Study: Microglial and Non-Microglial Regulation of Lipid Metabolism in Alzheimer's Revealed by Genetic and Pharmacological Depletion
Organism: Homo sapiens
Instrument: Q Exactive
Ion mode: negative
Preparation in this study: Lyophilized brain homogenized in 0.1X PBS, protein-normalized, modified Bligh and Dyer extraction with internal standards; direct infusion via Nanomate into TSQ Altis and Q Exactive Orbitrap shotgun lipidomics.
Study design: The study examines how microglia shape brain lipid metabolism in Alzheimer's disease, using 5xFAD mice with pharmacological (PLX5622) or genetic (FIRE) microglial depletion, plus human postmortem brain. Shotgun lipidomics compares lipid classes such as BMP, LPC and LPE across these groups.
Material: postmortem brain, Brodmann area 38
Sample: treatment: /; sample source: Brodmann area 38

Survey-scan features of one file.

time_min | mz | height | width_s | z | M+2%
2.75 | 581.509 | 4.9e4 | 17 | - | -
2.76 | 702.509 | 6.5e4 | 26 | - | -
2.76 | 854.489 | 5.7e4 | 2 | - | -
2.76 | 567.945 | 5.6e4 | 7 | - | -
2.76 | 814.588 | 6.1e4 | 10 | - | -
2.77 | 983.838 | 6.0e4 | 7 | - | -
2.77 | 571.492 | 5.3e4 | 4 | - | -
2.78 | 893.529 | 8.0e4 | 13 | - | -
2.78 | 734.464 | 7.6e4 | 5 | - | -
2.79 | 867.510 | 7.1e4 | 13 | - | -
2.79 | 581.289 | 6.8e4 | 4 | - | -
2.79 | 909.922 | 6.8e4 | 6 | - | -
2.79 | 820.540 | 6.3e4 | 6 | - | -
2.79 | 826.427 | 6.2e4 | 4 | - | -
2.79 | 785.509 | 5.3e4 | 4 | - | -
2.79 | 680.569 | 4.0e4 | 8 | - | -
2.80 | 890.576 | 5.8e4 | 9 | - | -
2.81 | 729.557 | 7.7e4 | 20 | - | -
2.81 | 585.483 | 7.4e4 | 18 | - | -
2.81 | 567.440 | 4.6e4 | 5 | - | -
2.81 | 598.355 | 4.5e4 | 5 | - | -
2.82 | 658.943 | 6.4e4 | 3 | - | -
2.82 | 710.945 | 5.8e4 | 14 | - | -
2.83 | 747.490 | 8.3e4 | 25 | - | -
2.83 | 770.499 | 7.7e4 | 30 | - | -
2.83 | 976.921 | 7.7e4 | 14 | - | -
2.83 | 584.351 | 6.2e4 | 5 | - | -
2.83 | 771.387 | 5.2e4 | 5 | - | -
2.83 | 797.509 | 4.9e4 | 6 | - | -
2.83 | 759.496 | 7.5e4 | 3 | - | -
2.83 | 931.629 | 4.8e4 | 7 | - | -
2.83 | 745.514 | 4.2e4 | 4 | - | -
2.84 | 934.933 | 5.5e4 | 8 | - | -
2.84 | 755.572 | 5.0e4 | 5 | - | -
2.86 | 726.365 | 7.9e4 | 8 | - | -
2.86 | 915.581 | 6.8e4 | 34 | - | -
2.86 | 819.530 | 6.7e4 | 18 | - | -
2.86 | 880.600 | 5.7e4 | 4 | - | -
2.87 | 824.570 | 8.3e4 | 29 | - | -
2.87 | 773.546 | 7.9e4 | 11 | - | -
2.87 | 760.535 | 7.4e4 | 28 | - | -
2.87 | 863.605 | 6.9e4 | 12 | - | -
2.87 | 617.365 | 6.2e4 | 5 | - | -
2.88 | 820.556 | 6.5e4 | 8 | - | -
2.88 | 879.493 | 5.2e4 | 3 | - | -
2.88 | 558.950 | 4.8e4 | 7 | - | -
2.89 | 804.560 | 4.1e4 | 3 | - | -
2.90 | 793.430 | 5.6e4 | 3 | - | -
2.90 | 565.277 | 5.2e4 | 8 | - | -
2.90 | 848.630 | 4.9e4 | 4 | - | -
2.90 | 674.478 | 4.1e4 | 4 | - | -
2.90 | 678.458 | 7.0e4 | 5 | - | -
2.90 | 643.441 | 5.0e4 | 4 | - | -
2.91 | 861.633 | 7.8e4 | 21 | - | -
2.91 | 608.947 | 5.6e4 | 8 | - | -
2.91 | 575.942 | 5.0e4 | 5 | - | -
2.91 | 901.535 | 4.1e4 | 3 | - | -
2.92 | 660.442 | 7.5e4 | 4 | - | -
2.92 | 550.515 | 7.2e4 | 27 | - | -
2.92 | 859.925 | 6.6e4 | 6 | - | -
2.92 | 769.527 | 6.5e4 | 12 | - | -
2.92 | 752.842 | 6.4e4 | 15 | - | -
2.92 | 678.901 | 6.2e4 | 3 | - | -
2.92 | 607.380 | 6.2e4 | 4 | - | -
2.92 | 722.464 | 6.0e4 | 14 | - | -
2.92 | 758.927 | 5.1e4 | 3 | - | -
2.92 | 685.538 | 4.7e4 | 5 | - | -
2.92 | 618.373 | 4.3e4 | 6 | - | -
2.93 | 584.351 | 7.8e4 | 9 | - | -
2.93 | 595.883 | 6.0e4 | 9 | - | -
2.93 | 806.601 | 5.5e4 | 9 | - | -
2.93 | 814.588 | 4.5e4 | 8 | - | -
2.93 | 712.434 | 4.1e4 | 8 | - | -
2.94 | 584.946 | 6.6e4 | 10 | - | -
2.94 | 690.939 | 6.2e4 | 9 | - | -
2.94 | 594.875 | 6.1e4 | 6 | - | -
2.94 | 810.937 | 5.5e4 | 5 | - | -
2.96 | 560.449 | 6.9e4 | 9 | - | -
2.96 | 888.661 | 5.4e4 | 4 | - | -
2.96 | 822.675 | 4.5e4 | 5 | - | -
2.96 | 667.593 | 4.0e4 | 6 | - | -
2.97 | 906.651 | 7.9e4 | 6 | - | -
2.97 | 572.476 | 6.9e4 | 16 | - | -
2.97 | 701.487 | 6.4e4 | 10 | - | -
2.97 | 617.365 | 6.0e4 | 5 | - | -
2.97 | 596.351 | 5.7e4 | 5 | - | -
2.98 | 790.932 | 5.6e4 | 5 | - | -
2.98 | 849.633 | 4.9e4 | 8 | - | -
2.98 | 770.564 | 4.9e4 | 4 | - | -
2.98 | 771.387 | 4.6e4 | 3 | - | -
2.99 | 678.459 | 8.5e4 | 6 | - | -
2.99 | 717.934 | 6.7e4 | 9 | - | -
2.99 | 770.499 | 6.4e4 | 5 | - | -
2.99 | 551.184 | 5.5e4 | 14 | - | -
2.99 | 842.498 | 5.2e4 | 6 | - | -
2.99 | 580.958 | 5.2e4 | 9 | - | -
3.00 | 660.949 | 5.3e4 | 4 | - | -
3.01 | 722.966 | 6.2e4 | 12 | - | -
3.01 | 732.475 | 5.4e4 | 4 | - | -
3.01 | 577.258 | 4.9e4 | 6 | - | -
3.01 | 724.426 | 4.1e4 | 4 | - | -
3.01 | 764.003 | 3.6e4 | 5 | - | -
3.02 | 832.563 | 3.8e4 | 6 | - | -
3.03 | 848.629 | 5.2e4 | 5 | - | -
3.03 | 586.309 | 4.4e4 | 5 | - | -
3.06 | 581.366 | 5.7e4 | 6 | - | -
3.06 | 605.868 | 5.2e4 | 4 | - | -
3.08 | 678.459 | 7.5e4 | 4 | - | -
3.08 | 858.651 | 4.2e4 | 5 | - | -
3.09 | 909.632 | 8.6e4 | 5 | - | -
3.09 | 890.576 | 7.4e4 | 8 | - | -
3.09 | 717.520 | 7.3e4 | 6 | - | -
3.09 | 820.557 | 7.1e4 | 4 | - | -
3.09 | 565.278 | 6.5e4 | 13 | - | -
3.10 | 753.556 | 7.6e4 | 11 | - | -
3.10 | 858.920 | 6.0e4 | 6 | - | -
3.10 | 694.950 | 5.8e4 | 3 | - | -
3.10 | 600.526 | 5.7e4 | 4 | - | -
3.10 | 741.377 | 5.4e4 | 5 | - | -
3.10 | 854.490 | 5.1e4 | 7 | - | -
3.10 | 846.632 | 4.8e4 | 4 | - | -
3.11 | 855.494 | 8.3e4 | 10 | - | -
3.11 | 581.289 | 7.3e4 | 8 | - | -
3.11 | 823.560 | 7.0e4 | 8 | - | -
3.11 | 729.008 | 6.9e4 | 3 | - | -
3.11 | 760.543 | 6.8e4 | 13 | - | -
3.11 | 908.529 | 6.7e4 | 9 | - | -
3.11 | 905.510 | 6.2e4 | 5 | - | -
3.11 | 888.661 | 5.6e4 | 7 | - | -
3.11 | 680.568 | 5.5e4 | 4 | - | -
3.11 | 667.593 | 5.0e4 | 2 | - | -
3.11 | 871.617 | 4.8e4 | 8 | - | -
3.12 | 563.518 | 8.7e4 | 10 | - | -
3.12 | 588.488 | 6.5e4 | 8 | - | -
3.12 | 802.511 | 5.7e4 | 9 | - | -
3.12 | 678.902 | 5.3e4 | 4 | - | -
3.13 | 771.388 | 7.0e4 | 7 | - | -
3.13 | 581.509 | 6.3e4 | 6 | - | -
3.13 | 973.829 | 5.8e4 | 6 | - | -
3.13 | 752.543 | 5.5e4 | 7 | - | -
3.14 | 678.457 | 7.3e4 | 4 | - | -
3.14 | 770.563 | 6.9e4 | 3 | - | -
3.16 | 882.842 | 5.1e4 | 5 | - | -
3.17 | 975.913 | 8.7e4 | 10 | - | -
3.17 | 872.530 | 8.6e4 | 15 | - | -
3.17 | 903.598 | 8.1e4 | 15 | - | -
3.17 | 870.550 | 8.1e4 | 17 | - | -
3.17 | 869.603 | 8.0e4 | 8 | - | -
3.17 | 659.379 | 6.3e4 | 20 | - | -
3.17 | 580.958 | 5.4e4 | 10 | - | -
3.17 | 863.610 | 4.7e4 | 4 | - | -
3.18 | 700.981 | 7.6e4 | 5 | - | -
3.18 | 797.509 | 5.8e4 | 6 | - | -
3.18 | 773.487 | 4.7e4 | 4 | - | -
3.19 | 712.435 | 5.6e4 | 5 | - | -
3.20 | 843.530 | 5.4e4 | 18 | - | -
3.20 | 624.948 | 5.0e4 | 2 | - | -
3.21 | 948.833 | 8.8e4 | 13 | - | -
3.22 | 603.317 | 8.9e4 | 6 | - | -
3.22 | 762.514 | 8.3e4 | 7 | - | -
3.22 | 676.942 | 7.3e4 | 4 | - | -
3.22 | 988.835 | 7.0e4 | 12 | - | -
3.22 | 591.577 | 5.4e4 | 3 | - | -
3.23 | 570.335 | 8.8e4 | 25 | - | -
3.23 | 809.930 | 6.4e4 | 4 | - | -
3.24 | 678.458 | 8.2e4 | 6 | - | -
3.24 | 681.467 | 7.9e4 | 21 | - | -
3.24 | 812.654 | 7.7e4 | 16 | - | -
3.24 | 696.599 | 7.6e4 | 6 | - | -
3.24 | 821.849 | 7.1e4 | 8 | - | -
3.24 | 715.500 | 7.1e4 | 9 | - | -
3.24 | 628.557 | 5.6e4 | 12 | - | -
3.24 | 574.309 | 4.9e4 | 3 | - | -
3.24 | 684.436 | 4.5e4 | 4 | - | -
3.24 | 863.604 | 8.7e4 | 10 | - | -
3.24 | 814.587 | 7.6e4 | 26 | - | -
3.24 | 721.495 | 7.4e4 | 10 | - | -
3.24 | 593.231 | 7.3e4 | 5 | - | -
3.24 | 729.008 | 6.8e4 | 5 | - | -
3.25 | 780.583 | 8.4e4 | 22 | - | -
3.25 | 723.510 | 7.7e4 | 25 | - | -
3.25 | 884.594 | 7.3e4 | 16 | - | -
3.25 | 766.564 | 6.5e4 | 14 | - | -
3.25 | 698.506 | 5.8e4 | 9 | - | -
3.25 | 660.948 | 5.1e4 | 11 | - | -
3.26 | 581.366 | 8.7e4 | 13 | - | -
3.26 | 584.351 | 8.3e4 | 11 | - | -
3.26 | 845.602 | 8.3e4 | 12 | - | -
3.26 | 820.556 | 7.6e4 | 7 | - | -
3.26 | 702.510 | 7.3e4 | 6 | - | -
3.26 | 842.498 | 6.9e4 | 5 | - | -
3.26 | 571.491 | 6.6e4 | 9 | - | -
3.26 | 973.828 | 6.5e4 | 4 | - | -
3.26 | 607.467 | 5.6e4 | 4 | - | -
3.26 | 817.528 | 5.4e4 | 7 | - | -
3.26 | 843.427 | 5.1e4 | 5 | - | -
3.27 | 591.224 | 7.4e4 | 36 | - | -
3.27 | 752.542 | 7.0e4 | 4 | - | -
3.28 | 820.541 | 8.8e4 | 13 | - | -
3.28 | 722.966 | 8.3e4 | 16 | - | -
